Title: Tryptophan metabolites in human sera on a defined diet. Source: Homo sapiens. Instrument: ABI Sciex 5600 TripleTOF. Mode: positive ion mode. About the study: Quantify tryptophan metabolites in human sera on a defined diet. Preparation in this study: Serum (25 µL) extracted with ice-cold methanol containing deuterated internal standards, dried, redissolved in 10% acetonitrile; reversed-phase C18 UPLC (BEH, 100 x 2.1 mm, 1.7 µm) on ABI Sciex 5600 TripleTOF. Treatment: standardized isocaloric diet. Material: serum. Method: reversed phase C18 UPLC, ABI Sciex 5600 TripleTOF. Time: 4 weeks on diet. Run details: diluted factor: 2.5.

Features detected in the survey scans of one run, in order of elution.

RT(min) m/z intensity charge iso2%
13.00 234.116 1.0e2 - -
13.03 425.262 3.9e2 - -
13.03 239.225 3.6e2 - -
13.03 477.345 3.3e2 - -
13.03 269.202 2.7e2 - -
13.03 221.211 2.6e2 - -
13.03 203.199 2.0e2 - -
13.03 393.262 1.9e2 - -
13.03 239.261 1.1e2 - -
13.03 351.216 1.0e2 - -
13.07 395.372 2.8e2 - -
13.07 283.293 1.9e2 - -
13.07 191.199 1.4e2 - -
13.11 297.293 4.1e2 - -
13.11 149.073 3.7e2 - -
13.11 343.290 3.2e2 - -
13.11 315.306 2.7e2 - -
13.11 150.141 2.6e2 - -
13.11 265.206 2.4e2 - -
13.11 199.114 2.4e2 - -
13.11 177.144 2.3e2 - -
13.11 277.170 2.1e2 - -
13.11 363.255 1.9e2 - -
13.11 135.129 1.7e2 - -
13.11 123.091 1.5e2 - -
13.11 164.161 1.4e2 - -
13.11 325.273 1.3e2 - -
13.15 423.283 5.0e2 - -
13.15 254.274 4.4e2 - -
13.15 291.188 3.8e2 - -
13.15 436.333 3.5e2 - -
13.15 227.223 3.4e2 - -
13.15 153.141 3.2e2 - -
13.15 335.258 3.1e2 - -
13.15 349.226 2.4e2 - -
13.15 403.825 2.0e2 - -
13.15 365.271 1.8e2 - -
13.15 436.392 1.4e2 - -
13.15 447.285 1.3e2 - -
13.19 370.294 5.6e2 - -
13.19 343.824 5.2e2 - -
13.19 444.848 4.4e2 - -
13.19 422.833 4.2e2 - -
13.19 398.808 4.1e2 - -
13.19 403.797 3.9e2 2 -
13.19 447.828 3.8e2 - -
13.19 441.344 2.9e2 - -
13.19 409.802 2.7e2 - -
13.19 351.253 2.6e2 - -
13.19 278.242 2.6e2 - -
13.19 337.204 2.5e2 - -
13.19 309.201 2.1e2 - -
13.19 409.305 2.1e2 - -
13.19 237.172 2.0e2 - -
13.19 279.126 2.0e2 - -
13.19 111.125 1.9e2 - -
13.19 341.271 1.8e2 - -
13.19 199.189 1.8e2 - -
13.19 197.173 1.6e2 - -
13.19 466.871 1.4e2 - -
13.19 221.138 1.4e2 - -
13.23 325.234 5.6e2 - -
13.23 219.196 4.6e2 - -
13.23 267.224 3.1e2 - -
13.23 307.222 2.8e2 - -
13.23 363.220 2.7e2 - -
13.23 253.167 2.6e2 - -
13.23 329.270 2.5e2 - -
13.23 426.313 1.9e2 - -
13.23 420.312 1.7e2 - -
13.23 413.826 1.5e2 - -
13.23 163.163 1.3e2 - -
13.23 297.198 9.7e1 - -
13.26 363.289 4.3e2 - -
13.26 383.347 4.1e2 - -
13.26 309.239 2.9e2 - -
13.26 365.307 1.8e2 - -
13.26 282.308 1.7e2 - -
13.26 377.274 1.5e2 - -
13.26 259.196 1.4e2 - -
13.30 463.360 5.1e2 - -
13.30 404.833 1.7e2 - -
13.34 125.107 4.4e2 - -
13.34 255.224 3.7e2 - -
13.34 243.236 3.6e2 - -
13.34 272.252 2.1e2 - -
13.34 392.383 1.9e2 - -
13.34 251.226 1.8e2 - -
13.34 254.238 1.8e2 - -
13.34 358.846 1.3e2 - -
13.34 355.111 1.3e2 - -
13.38 385.376 5.7e2 - -
13.38 296.327 4.8e2 - -
13.38 378.368 3.0e2 - -
13.38 361.314 2.3e2 - -
13.38 319.227 2.2e2 - -
13.38 365.231 2.2e2 - -
13.38 321.240 2.2e2 - -
13.38 371.862 9.6e1 - -
13.42 337.237 5.0e2 - -
13.42 487.878 3.7e2 - -
13.42 445.419 3.3e2 - -
13.42 305.191 2.9e2 - -
13.42 437.304 2.8e2 - -
13.42 493.365 2.7e2 - -
13.42 462.880 2.6e2 - -
13.42 393.339 2.5e2 - -
13.42 155.121 2.0e2 - -
13.42 381.393 2.0e2 - -
13.42 402.313 1.9e2 - -
13.42 145.135 1.8e2 - -
13.42 375.257 1.4e2 - -
13.42 298.306 1.4e2 - -
13.42 253.242 1.3e2 - -
13.42 305.243 1.1e2 - -
13.46 391.376 3.6e2 2 -
13.46 440.864 2.6e2 - -
13.46 241.204 2.5e2 - -
13.46 414.277 1.5e2 - -
13.46 419.300 1.3e2 - -
13.46 185.134 1.3e2 - -
13.46 356.836 1.2e2 - -
13.49 383.352 5.4e2 - -
13.49 482.373 5.1e2 - -
13.49 367.338 2.6e2 - -
13.49 395.377 2.4e2 - -
13.49 386.309 2.3e2 - -
13.49 361.276 2.3e2 - -
13.49 347.258 2.1e2 - -
13.49 323.254 2.0e2 - -
13.49 311.182 1.8e2 - -
13.53 377.296 5.6e2 2 -
13.53 452.329 5.6e2 - -
13.53 367.251 5.5e2 - -
13.53 251.190 4.8e2 - -
13.53 375.329 4.7e2 - -
13.53 394.312 2.4e2 - -
13.53 366.347 1.9e2 - -
13.53 463.385 1.4e2 - -
13.53 311.257 1.3e2 - -
13.53 370.352 1.2e2 - -
13.53 130.061 1.2e2 - -
13.53 281.241 9.4e1 - -
13.53 53.847 9.2e1 - -
13.57 423.403 5.6e2 - -
13.57 441.351 4.7e2 - -
13.57 333.242 2.6e2 - -
13.57 383.410 2.4e2 - -
13.57 467.348 2.2e2 - -
13.57 393.260 2.2e2 - -
13.57 359.337 2.2e2 - -
13.57 435.322 2.1e2 - -
13.57 241.278 1.8e2 - -
13.57 446.427 1.8e2 - -
13.57 385.878 1.6e2 - -
13.65 461.376 5.4e2 2 -
13.65 385.321 4.7e2 - -
13.65 491.905 3.7e2 2 -
13.65 337.311 2.8e2 - -
13.65 449.340 2.5e2 - -
13.65 340.323 2.5e2 - -
13.65 407.391 2.5e2 - -
13.65 207.195 1.9e2 - -
13.65 189.167 1.6e2 - -
13.65 247.217 1.5e2 - -
13.65 234.117 1.1e2 - -
13.65 256.290 1.0e2 - -
13.69 334.347 5.7e2 - -
13.69 453.335 5.6e2 - -
13.69 439.358 5.3e2 - -
13.69 462.346 4.5e2 - -
13.69 469.892 3.9e2 2 -
13.69 339.323 3.8e2 - -
13.69 95.093 2.0e2 - -
13.69 378.870 1.5e2 - -
13.72 222.204 5.2e2 - -
13.72 191.162 5.0e2 - -
13.72 175.164 4.9e2 - -
13.72 208.190 4.3e2 - -
13.72 368.356 3.3e2 - -
13.72 340.360 3.1e2 - -
13.72 299.293 2.9e2 - -
13.72 397.354 2.7e2 - -
13.72 381.318 1.9e2 - -
13.72 416.369 1.8e2 - -
13.72 214.203 1.6e2 - -
13.72 225.208 1.6e2 - -
13.72 149.146 1.1e2 - -
13.76 417.345 5.4e2 2 -
13.76 173.149 4.8e2 - -
13.76 181.176 4.1e2 - -
13.76 163.163 3.7e2 - -
13.76 447.874 3.6e2 - -
13.76 425.857 3.3e2 2 -
13.76 406.823 2.9e2 - -
13.76 344.328 1.0e2 - -
13.80 428.334 3.8e2 - -
13.80 397.424 1.7e2 - -
13.80 355.149 7.8e1 - -
13.84 415.367 4.1e2 - -
13.88 486.363 4.6e2 - -
13.88 456.354 3.5e2 - -
13.88 336.288 3.0e2 - -
13.88 237.245 2.7e2 - -
13.88 265.244 2.5e2 - -
13.88 365.297 1.7e2 - -
13.88 155.121 1.5e2 - -
13.88 416.332 1.3e2 - -
13.88 300.179 1.2e2 - -
13.88 271.217 9.7e1 - -
13.88 405.313 7.5e1 - -
13.92 486.022 4.2e2 - -
13.92 384.304 4.2e2 - -
13.92 55.045 4.0e2 - -
13.92 392.818 3.9e2 - -
13.92 52.021 3.9e2 - -
13.92 393.330 3.3e2 - -
13.92 381.266 3.2e2 - -
13.92 469.693 3.2e2 - -
13.92 349.325 2.8e2 - -
13.92 499.047 2.6e2 - -
13.92 351.279 2.3e2 - -
13.92 440.336 2.3e2 - -
13.92 470.362 2.0e2 - -
13.92 472.016 1.9e2 - -
13.92 449.341 1.7e2 - -
13.92 341.272 1.6e2 - -
13.92 385.799 1.6e2 - -
13.92 416.304 1.5e2 - -
13.92 351.324 1.5e2 2 -
13.92 339.822 1.4e2 - -
13.92 363.224 1.3e2 - -
13.92 403.322 1.2e2 - -
13.92 255.258 9.2e1 - -
13.92 100.965 7.8e1 - -
13.95 293.241 5.3e2 1 -
13.95 282.310 5.1e2 - -
13.95 456.667 3.8e2 3 -
13.95 468.886 3.8e2 - -
13.95 335.256 3.4e2 - -
13.95 423.818 3.0e2 - -
13.95 337.265 2.6e2 - -
13.95 313.310 2.4e2 - -
13.95 463.393 1.4e2 - -
13.95 453.359 1.4e2 - -
13.95 251.227 1.4e2 - -
13.95 310.272 8.2e1 - -
13.95 410.311 7.9e1 - -
13.99 476.900 3.9e2 2 -
13.99 353.218 3.9e2 - -
13.99 441.991 3.7e2 3 -
13.99 371.231 2.6e2 - -
13.99 203.185 2.0e2 - -
13.99 434.664 1.6e2 - -
13.99 420.804 1.3e2 - -
13.99 491.873 1.2e2 - -
13.99 305.268 1.1e2 - -
13.99 241.198 7.7e1 - -
13.99 74.065 7.1e1 - -
14.03 327.289 3.7e2 - -
14.03 159.153 2.8e2 - -
14.03 291.249 2.0e2 - -
14.03 217.203 1.8e2 - -
14.03 377.309 1.4e2 - -
14.07 446.870 3.7e2 - -
14.07 454.884 3.6e2 - -
14.07 253.243 3.1e2 - -
14.07 249.211 2.7e2 - -
14.07 415.322 2.3e2 - -
14.07 412.637 1.0e2 - -
14.11 483.372 2.7e2 - -
14.11 355.324 2.4e2 - -
14.11 411.388 1.8e2 - -
14.11 372.303 9.0e1 - -
14.15 276.664 5.4e2 - -
14.18 402.340 1.8e2 - -
14.18 498.717 1.2e2 - -
14.18 147.113 6.4e1 - -
14.22 421.843 5.6e2 2 -
14.22 474.369 5.3e2 - -
14.22 269.237 3.5e2 - -
14.22 276.262 3.5e2 - -
14.22 490.695 3.3e2 3 -
14.22 413.830 2.9e2 - -
14.22 163.090 2.7e2 - -
14.26 461.341 5.3e2 - -
14.26 313.270 5.0e2 - -
14.26 460.343 4.3e2 - -
14.26 476.016 4.0e2 - -
14.26 419.364 3.7e2 - -
14.26 465.411 3.2e2 - -
14.26 393.342 3.1e2 - -
14.26 474.361 2.8e2 - -
14.26 489.043 2.1e2 - -
14.26 334.287 1.9e2 - -
14.26 339.382 1.7e2 - -
14.26 474.701 1.6e2 - -
14.26 380.319 1.5e2 - -
14.26 394.313 1.2e2 - -
14.26 453.365 1.2e2 - -
14.26 451.316 1.2e2 - -
14.26 341.307 8.3e1 - -
14.30 391.400 4.1e2 - -
14.30 446.662 3.2e2 3 -
14.30 399.823 3.0e2 - -
14.30 167.086 1.7e2 - -
14.30 335.312 1.5e2 - -
14.30 283.294 1.0e2 - -
14.30 188.073 8.4e1 - -
14.30 407.896 7.8e1 - -
14.30 242.308 6.0e1 - -
14.34 477.370 5.7e2 - -
14.34 455.388 4.5e2 - -
14.34 91.061 3.1e2 - -
14.34 437.376 3.0e2 - -
14.34 303.265 2.6e2 - -
14.34 393.337 2.4e2 - -
14.34 361.316 1.9e2 - -
14.34 421.344 1.4e2 - -
14.38 371.230 5.9e2 - -
14.38 255.239 4.7e2 - -
14.38 380.292 3.3e2 - -
14.38 415.199 2.3e2 - -
14.38 409.331 1.6e2 - -
14.38 369.295 1.6e2 - -
14.38 315.212 1.3e2 - -
14.38 431.405 8.4e1 - -
14.38 431.338 7.4e1 - -
14.41 483.908 3.5e2 - -
14.41 291.262 2.4e2 - -
14.41 273.196 2.0e2 - -
14.41 283.431 1.8e2 - -
14.41 417.381 1.6e2 - -
14.41 269.276 1.0e2 - -
14.45 461.892 2.1e2 - -
14.45 482.312 2.1e2 - -
14.45 172.149 1.7e2 - -
14.49 464.872 3.5e2 2 -
14.49 493.713 2.4e2 - -
14.49 485.376 2.0e2 - -
14.49 309.237 1.5e2 - -
14.49 494.381 1.3e2 - -
14.49 293.279 9.7e1 - -
14.53 495.367 5.4e2 3 -
14.53 279.189 5.1e2 - -
14.53 431.361 4.1e2 - -
14.53 480.690 3.2e2 3 -
14.53 252.258 2.7e2 - -
14.53 427.334 2.6e2 - -
14.53 488.386 1.9e2 - -
14.53 417.311 1.6e2 - -
14.53 403.325 1.3e2 - -
14.53 416.330 1.2e2 - -
14.53 275.193 1.2e2 - -
14.53 367.292 1.0e2 - -
14.57 450.868 5.2e2 2 -
14.57 449.409 2.1e2 - -
14.57 363.226 1.6e2 - -
14.57 467.428 1.4e2 - -
14.57 435.351 1.2e2 - -
14.57 470.407 1.0e2 - -
14.61 255.259 3.7e2 - -
14.61 297.276 3.7e2 - -
14.61 466.013 3.2e2 3 -
14.61 479.036 3.1e2 - -
14.61 371.143 2.6e2 - -
14.61 307.256 2.4e2 - -
14.61 274.685 1.9e2 - -
14.61 403.822 1.9e2 - -
14.61 439.876 1.7e2 - -
14.61 354.231 1.2e2 - -
14.61 384.871 9.2e1 - -
14.61 370.354 9.0e1 - -
14.61 235.230 7.3e1 - -
14.64 407.325 6.0e2 - -
14.64 474.356 5.6e2 - -
14.64 441.349 2.8e2 - -
14.64 395.266 2.6e2 - -
14.64 319.259 2.3e2 - -
14.64 239.262 1.3e2 - -
14.64 385.359 1.2e2 - -
14.64 267.260 1.1e2 - -
14.64 349.276 9.9e1 - -
14.64 311.290 6.5e1 - -
14.68 228.218 6.0e2 - -
14.68 226.202 5.7e2 - -
14.68 420.338 4.1e2 - -
14.68 428.850 2.6e2 - -
14.68 391.376 1.7e2 - -
14.68 367.338 1.2e2 - -
14.68 449.684 1.2e2 3 -
14.68 488.363 1.1e2 - -
14.68 404.830 1.1e2 - -
14.68 313.307 8.5e1 - -
14.68 295.228 7.6e1 - -
14.68 84.003 7.1e1 - -
14.68 187.080 6.2e1 - -
14.72 447.360 4.0e2 - -
14.72 389.312 2.7e2 - -
14.72 461.377 1.8e2 - -
